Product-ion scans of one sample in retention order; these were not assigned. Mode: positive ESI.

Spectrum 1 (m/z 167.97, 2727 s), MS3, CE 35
149.9918 100, 140.0711 2, 138.1874 42, 126.9881 7, 126.0013 77, 125.3733 9, 123.9064 4, 110.0464 80, 96.0749 8, 94.0660 5

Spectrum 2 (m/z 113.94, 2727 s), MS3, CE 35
95.9743 100

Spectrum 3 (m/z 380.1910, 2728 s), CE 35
362.3307 7, 345.1868 100, 309.1686 4

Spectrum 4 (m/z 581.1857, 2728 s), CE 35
563.2026 45, 558.0466 11, 545.0065 43, 533.4534 8, 527.2482 30, 509.2709 7, 488.9982 12, 460.9745 11, 459.1731 25, 435.1129 37, 424.9291 7, 419.7062 11, 419.0611 100, 417.0098 50, 413.1631 9, 401.0350 50, 383.1707 19, 380.9573 7, 339.3752 11, 297.0803 10, 273.1232 22, 228.2458 15

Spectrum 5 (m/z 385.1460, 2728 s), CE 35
368.1184 4, 367.1529 69, 355.0499 7, 349.0119 11, 325.1274 29, 296.2570 3, 295.1172 100, 276.8712 7, 265.1096 12, 223.0896 14, 220.8544 3

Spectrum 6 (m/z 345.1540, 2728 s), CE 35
329.1232 7, 328.0693 42, 311.1805 4, 310.2749 7, 292.1080 43, 290.9091 4, 261.9566 5, 256.1331 4, 248.0295 3, 246.1438 4, 245.1035 2, 202.0376 17, 201.0737 20, 183.9536 100, 182.8922 67, 166.0105 18, 165.0109 8, 136.9383 3, 126.9123 5, 120.0748 2

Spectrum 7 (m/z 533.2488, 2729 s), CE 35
516.3710 3, 515.2518 100, 498.4296 3, 497.2541 28, 479.2427 14, 460.3656 2, 371.2701 21

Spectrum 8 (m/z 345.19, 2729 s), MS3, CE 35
327.2369 21, 309.0655 6, 291.1404 17, 278.7557 50, 277.9517 8, 262.9930 3, 260.8250 2, 244.9469 5, 200.8579 18, 183.0029 100, 164.9019 14, 155.1156 3, 137.0491 2, 126.9858 5

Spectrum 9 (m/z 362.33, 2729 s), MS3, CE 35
345.3031 73, 344.2756 100, 309.2239 44, 302.4301 76, 269.5649 34, 257.0818 30, 233.0502 18, 208.2024 32, 203.0079 93

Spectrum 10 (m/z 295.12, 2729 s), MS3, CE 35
277.0693 100, 264.9198 18, 223.0653 8, 204.9207 9

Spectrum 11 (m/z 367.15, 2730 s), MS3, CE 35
349.1899 100, 336.8715 5, 331.0728 3, 323.1432 4, 322.1364 3, 319.2096 4, 308.9498 6, 307.1360 8, 297.1948 7, 279.2777 3, 276.9324 9, 265.2839 3, 256.7632 5, 223.1090 56, 185.0609 8, 144.8262 7

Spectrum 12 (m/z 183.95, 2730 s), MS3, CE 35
166.0083 100, 147.6211 5, 142.0364 7, 137.8305 10, 120.0575 6, 58.8989 6

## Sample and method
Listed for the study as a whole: food metagenome, blank sample
Mass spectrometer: LTQ-FT (Thermo Fisher Scientific)
Sample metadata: organism: food metagenome; food: Honey
Title: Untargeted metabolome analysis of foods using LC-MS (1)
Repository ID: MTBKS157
